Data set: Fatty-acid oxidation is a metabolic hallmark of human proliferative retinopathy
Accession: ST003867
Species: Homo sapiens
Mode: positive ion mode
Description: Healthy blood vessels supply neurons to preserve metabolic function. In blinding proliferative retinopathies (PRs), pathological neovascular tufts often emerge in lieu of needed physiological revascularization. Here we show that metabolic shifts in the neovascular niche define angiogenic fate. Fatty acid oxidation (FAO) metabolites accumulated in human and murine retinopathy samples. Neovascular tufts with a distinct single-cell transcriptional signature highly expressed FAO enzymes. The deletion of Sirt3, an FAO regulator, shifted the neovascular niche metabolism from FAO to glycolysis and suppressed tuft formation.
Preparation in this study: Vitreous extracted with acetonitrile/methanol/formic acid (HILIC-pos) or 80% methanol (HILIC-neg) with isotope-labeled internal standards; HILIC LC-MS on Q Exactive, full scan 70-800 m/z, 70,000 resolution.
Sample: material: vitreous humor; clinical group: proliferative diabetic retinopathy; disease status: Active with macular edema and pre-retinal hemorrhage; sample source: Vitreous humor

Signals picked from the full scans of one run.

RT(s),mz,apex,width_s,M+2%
419,141.959,1.1e6,3,-
419,184.985,3.4e5,3,-
419,138.995,1.9e5,3,-
419,159.969,1.6e5,3,-
419,139.988,1.5e5,3,-
419,103.956,1.2e5,5,-
419,113.964,1.2e5,3,-
419,181.988,1.1e5,4,-
419,186.981,1.1e5,4,-
419,121.966,1.0e5,5,-
419,140.996,9.0e4,5,-
419,180.990,8.2e4,2,-
419,140.962,7.6e4,4,-
419,304.894,7.4e4,6,-
419,143.959,7.3e4,6,-
420,365.277,8.9e5,8,-
420,74.060,7.2e5,4,-
420,343.295,6.8e5,5,-
420,240.232,1.0e5,6,-
420,149.991,9.4e4,5,-
420,90.977,3.8e5,13,-
420,147.993,2.3e5,5,-
421,158.154,8.9e5,4,-
421,216.923,2.1e5,11,-
421,218.920,6.7e4,13,-
421,194.115,6.3e4,12,-
422,188.164,1.3e5,5,-
422,130.109,1.3e5,37,-
422,292.133,8.5e4,4,-
422,86.096,9.5e5,2,-
422,214.095,8.3e4,33,-
423,72.081,8.4e4,44,-
423,214.084,8.1e4,16,-
424,90.091,8.6e5,4,-
424,344.279,1.2e5,4,-
424,302.012,9.0e4,5,-
424,118.123,7.5e4,23,-
424,214.085,6.2e4,12,-
425,329.142,2.7e5,3,-
425,397.130,2.0e5,3,-
425,356.067,1.1e5,4,-
425,244.053,1.1e5,5,-
425,192.040,7.8e4,4,-
425,448.015,6.0e4,4,-
425,312.040,6.5e5,5,-
425,116.082,2.4e5,6,-
426,126.066,6.2e4,4,-
426,342.264,5.8e4,5,-
426,102.128,8.3e5,22,-
427,313.882,6.8e4,23,-
427,128.143,4.6e5,4,-
427,273.254,1.5e5,5,-
428,150.128,1.1e6,4,-
428,194.022,1.0e6,5,3
428,329.997,2.5e5,5,-
429,133.032,1.1e6,4,3
429,104.053,4.1e5,4,-
430,214.141,2.1e5,4,-
430,86.060,8.0e4,17,-
430,167.093,7.9e4,5,-
430,141.959,1.8e5,10,-
432,100.076,4.0e5,31,-
432,128.082,7.4e4,5,-
432,102.128,7.4e5,3,-
432,124.112,1.1e5,43,-
432,133.982,6.9e4,13,-
432,329.142,6.9e4,4,-
432,397.130,6.2e4,4,-
433,312.041,5.3e5,5,-
433,152.071,1.6e5,5,-
433,527.158,8.8e4,5,-
433,244.053,7.0e4,5,-
434,75.100,8.1e5,26,-
434,316.248,2.8e5,4,-
434,74.097,1.6e5,3,-
435,731.606,1.4e5,5,11
435,102.128,8.1e5,7,-
435,729.590,9.1e4,5,-
436,90.977,6.7e5,11,-
436,134.117,2.2e5,4,-
436,115.087,9.5e4,5,-
436,214.084,7.2e4,7,-
436,288.922,6.4e4,12,-
437,250.178,3.7e5,42,-
437,270.978,3.7e5,4,-
437,104.107,3.2e5,4,-
437,203.052,2.2e5,3,-
437,202.068,2.0e5,3,-
437,753.588,1.5e5,3,-
437,751.572,1.1e5,3,-
437,242.925,1.0e5,5,-
437,183.074,7.3e4,3,-
437,304.894,5.8e4,11,-
437,314.232,1.6e5,3,-
437,245.222,7.3e4,7,-
438,703.574,1.8e5,3,-
438,173.078,1.7e5,5,-
438,214.085,8.7e4,4,-
438,148.087,6.4e4,8,-
438,725.556,4.3e5,4,-
438,793.544,3.1e5,4,-
439,261.131,1.6e5,4,-
440,214.141,2.3e5,3,-
440,180.006,1.0e5,4,-
441,70.540,4.4e5,3,-
441,413.266,1.4e5,8,-
441,229.959,1.2e5,4,-
441,220.167,8.7e4,6,-
441,132.003,1.0e6,6,-
441,160.968,8.0e5,6,-
441,185.115,6.3e5,8,-
441,85.648,2.7e5,4,-
441,737.359,2.6e5,4,-
441,159.192,2.6e5,6,-
441,107.727,1.7e5,5,-
441,158.737,1.6e5,5,-
441,90.730,1.6e5,5,-
441,703.364,1.5e5,5,-
441,100.757,1.4e5,3,-
441,70.540,1.1e5,5,-
441,85.648,7.2e4,5,-
441,124.723,7.0e4,5,-
442,736.857,1.1e6,5,-
442,227.340,5.7e5,6,-
442,771.352,3.8e5,5,-
442,226.565,3.6e5,6,-
442,78.094,3.6e5,5,-
442,668.870,2.9e5,3,-
442,93.203,2.3e5,5,-
442,100.756,5.9e4,4,-
442,157.084,4.5e5,9,-
442,199.990,2.8e5,5,-
442,193.131,1.9e5,4,-
442,226.561,1.7e5,6,-
442,78.094,8.4e4,6,-
442,250.051,7.2e4,9,-
442,93.202,6.8e4,5,-
443,158.961,7.7e5,3,-
443,158.968,2.9e5,7,-
443,221.162,6.3e4,6,-
443,239.089,3.0e5,5,-
443,226.965,2.9e5,5,-
443,226.859,2.4e5,5,-
443,158.971,1.2e5,7,-
443,737.859,1.1e5,6,-
444,301.141,1.4e5,7,-
444,245.222,1.2e5,3,-
444,171.099,1.0e5,4,-
444,90.982,9.5e4,5,-
444,129.052,1.9e5,14,-
444,305.157,1.7e5,5,-
444,362.908,9.4e4,6,-
444,261.110,7.7e4,3,-
445,102.128,6.6e5,4,-
445,141.000,5.4e5,3,-
445,91.980,3.7e5,3,-
445,310.201,2.3e5,3,-
445,88.076,4.7e5,2,-
445,215.088,6.2e4,3,-
446,288.217,2.4e5,3,-
446,269.126,1.3e5,4,-
446,123.092,1.1e5,9,-
446,166.086,8.8e4,2,-
446,217.104,1.4e5,4,-
446,130.109,7.2e4,6,-
446,214.084,7.2e4,3,-
446,209.987,6.2e4,4,-
446,207.990,6.1e4,6,-
447,102.128,7.9e5,4,-
447,173.078,1.8e5,7,-
447,136.048,8.7e4,4,-
447,304.154,5.8e4,17,-
447,100.076,3.9e5,6,-
447,152.071,6.3e4,17,-
448,126.136,2.4e5,2,-
448,203.052,1.3e5,6,-
448,251.181,5.7e4,4,-
448,141.000,6.0e5,3,-
449,192.159,8.3e4,4,-
450,88.076,8.4e5,3,-
450,230.037,4.0e5,4,-
450,434.000,3.5e5,5,-
450,366.012,2.0e5,5,-
450,569.974,1.8e5,5,-
450,171.103,1.8e5,2,-
450,114.091,6.7e5,6,-
450,301.111,4.7e5,3,-
450,501.987,4.2e5,5,-
450,437.086,1.7e5,4,-
450,573.061,1.6e5,4,-
450,505.073,1.3e5,4,-
450,169.094,1.2e5,5,-
450,214.084,8.0e4,9,-
450,773.936,7.8e4,5,-
450,705.949,7.5e4,5,-
450,214.094,7.5e4,14,-
450,508.159,6.5e4,3,-
450,641.048,5.8e4,3,-
451,309.161,5.2e5,4,-
451,286.201,4.6e5,4,-
451,100.076,3.8e5,4,-
451,448.222,2.3e5,3,-
451,445.136,2.0e5,4,-
451,513.123,1.9e5,4,-
451,581.111,1.8e5,4,-
451,79.125,1.6e5,4,-
451,440.172,1.5e5,3,-
451,456.272,1.3e5,3,-
451,637.962,1.1e5,5,-
451,652.184,1.1e5,3,-
451,584.197,9.2e4,3,-
451,524.260,8.0e4,3,-
451,178.024,7.9e4,5,-
451,214.096,7.0e4,3,-
451,576.146,6.1e4,3,-
451,649.098,5.9e4,4,-
452,442.050,1.8e5,5,-
452,88.112,1.5e5,6,-
452,516.210,1.2e5,3,-
452,660.234,7.2e4,3,-
452,305.069,6.6e4,5,-
452,385.199,5.7e5,4,-
452,510.037,2.5e5,5,-
452,238.088,2.3e5,5,-
452,125.130,1.9e5,5,-
452,317.211,1.5e5,4,-
452,578.025,1.1e5,5,-
452,148.087,8.9e4,16,-
452,453.186,7.2e4,4,-
452,646.012,6.9e4,6,-
452,145.108,5.9e4,8,-
452,589.161,5.9e4,4,-
452,713.999,5.8e4,5,-
453,374.062,9.8e4,5,-
453,340.259,9.6e4,4,-
453,186.074,6.7e4,5,-
453,217.107,6.1e5,23,-
453,100.076,4.7e5,39,-
453,239.149,1.3e5,16,-
453,173.081,8.4e4,21,-
454,148.097,2.0e5,5,-
454,228.196,1.6e5,14,-
454,192.061,9.9e4,4,-
454,114.091,7.6e5,8,-
454,214.095,9.1e4,11,-
455,132.102,4.7e5,17,-
455,250.178,4.2e5,7,-
456,130.159,3.4e5,157,-
456,75.100,2.9e5,15,-
456,87.055,8.4e4,15,-
456,194.115,7.8e4,6,-
456,300.201,7.0e4,14,-
456,140.118,5.9e4,17,-
456,172.094,1.5e5,6,-
456,203.052,1.4e5,5,-
456,283.175,1.2e5,15,-
456,214.085,9.0e4,9,-
456,186.008,6.2e4,13,-
457,166.086,3.9e5,7,-
457,164.930,2.2e5,3,-
457,202.068,1.2e5,3,-
457,230.140,9.2e4,29,-
457,223.988,7.9e4,10,-
457,344.228,6.2e4,15,-
457,184.097,5.8e4,7,-
457,322.887,8.7e4,3,-
457,254.899,7.7e4,3,-
457,162.076,7.5e4,17,-
457,198.112,7.2e4,8,-
457,142.097,6.6e4,13,-
457,232.917,6.3e4,3,-
458,83.060,6.7e5,20,-
458,446.887,1.9e5,2,-
458,142.948,1.1e5,4,-
458,242.925,1.1e6,2,-
458,106.951,2.4e5,3,-
458,174.938,2.1e5,3,-
458,378.900,1.7e5,2,-
458,106.086,1.1e5,4,-
458,180.904,7.3e4,3,-
458,244.924,6.9e4,2,-
458,164.029,6.2e4,3,-
459,410.848,1.4e5,2,-
459,148.060,1.0e5,4,-
459,258.899,9.2e5,4,-
459,494.809,1.3e5,2,-
459,260.897,1.1e5,4,-
459,196.878,1.0e5,3,-
459,214.084,9.7e4,8,-
459,76.076,6.6e4,4,-
460,260.186,1.7e5,4,-
460,426.822,2.6e5,7,-
460,166.951,8.9e4,16,-
461,174.896,2.1e5,6,-
461,233.078,1.2e5,10,-
461,594.745,9.4e4,6,-
461,214.085,8.1e4,7,-
461,442.796,1.1e6,4,36
461,374.808,9.4e5,4,36
461,358.834,7.4e5,5,33
461,123.928,4.7e5,4,-
461,212.852,3.9e5,6,-
461,210.882,3.1e5,4,-
461,118.123,3.0e5,5,-
461,626.692,3.0e5,3,-
461,122.922,2.7e5,4,-
461,610.718,2.7e5,4,-
461,510.783,2.4e5,8,-
461,710.654,1.9e5,4,-
461,462.766,1.8e5,4,-
461,628.690,1.6e5,3,-
461,794.615,1.4e5,3,-
461,201.089,1.3e5,6,-
461,79.990,1.2e5,6,-
461,123.079,1.2e5,4,-
461,612.716,1.1e5,4,-
461,796.613,1.1e5,4,-
461,122.929,9.3e4,3,-
461,678.706,8.4e4,5,-
461,122.770,8.2e4,4,-
461,429.240,7.2e4,27,-
461,447.861,7.1e4,4,-
461,365.157,6.9e4,8,-
461,617.782,6.2e4,2,-
461,446.792,6.1e4,4,-
462,526.757,1.1e6,4,37
462,74.060,6.4e5,5,-
462,294.843,5.2e5,4,-
462,363.900,3.6e5,4,27
462,546.727,2.2e5,4,-
462,694.680,2.1e5,4,-
462,712.652,1.4e5,3,-
462,696.678,1.3e5,4,-
462,112.896,1.3e5,5,-
462,778.641,1.2e5,4,-
462,531.822,1.1e5,4,-
462,214.850,1.0e5,5,-
462,780.639,1.0e5,3,-
462,615.784,9.7e4,3,-
462,512.781,9.6e4,7,-
462,281.937,9.0e4,5,-
462,317.115,8.6e4,3,-
462,278.869,8.3e4,6,-
462,428.820,8.2e4,9,-
462,517.807,8.1e4,3,-
462,193.998,7.3e4,7,-
462,599.810,6.8e4,4,-
463,279.939,3.7e5,5,-
463,180.003,3.0e5,8,-
463,349.884,2.7e5,4,-
463,179.982,2.5e5,4,-
463,252.045,2.0e5,5,-
463,277.105,1.4e5,7,-
463,347.926,1.4e5,6,-
463,321.131,1.4e5,8,-
463,333.910,1.3e5,4,-
463,342.861,1.3e5,12,-
463,601.768,7.4e4,3,-
463,267.921,7.0e4,4,-
463,223.964,6.5e4,10,-
463,530.753,6.4e4,4,-
463,102.055,3.6e5,7,-
463,265.923,2.9e5,4,-
463,255.063,1.1e5,9,-
463,206.891,1.0e5,2,-
463,351.882,8.2e4,3,-
464,74.060,6.1e5,4,-
464,104.071,1.4e5,5,-
464,106.050,7.3e5,5,-
464,167.074,6.7e5,4,-
464,562.327,4.3e5,4,6
464,165.988,3.0e5,5,-
464,88.039,1.1e5,6,-
465,212.842,2.2e5,5,-
465,524.371,1.5e5,4,-
465,88.112,1.9e5,5,-
465,189.052,9.0e4,8,-
465,174.886,7.5e4,5,-
466,173.081,8.1e4,2,-
466,211.048,1.1e5,4,-
466,173.092,9.1e4,4,-
466,280.154,7.8e4,3,-
467,560.311,1.0e5,4,-
467,320.075,9.1e5,4,7
467,266.152,3.1e5,19,-
467,494.809,9.7e4,6,-
467,196.868,9.5e4,8,-
467,266.139,6.1e4,4,-
468,282.120,7.7e5,4,-
468,214.095,1.0e5,23,-
468,188.068,1.6e5,4,-
468,410.848,1.0e5,5,-
468,115.087,5.9e4,6,-
469,150.112,5.5e5,5,-
469,164.128,1.2e5,11,-
469,172.094,1.2e5,4,-
469,478.836,7.4e4,5,-
470,194.121,9.2e4,4,-
470,104.107,1.8e5,6,-
470,123.055,1.1e5,5,-
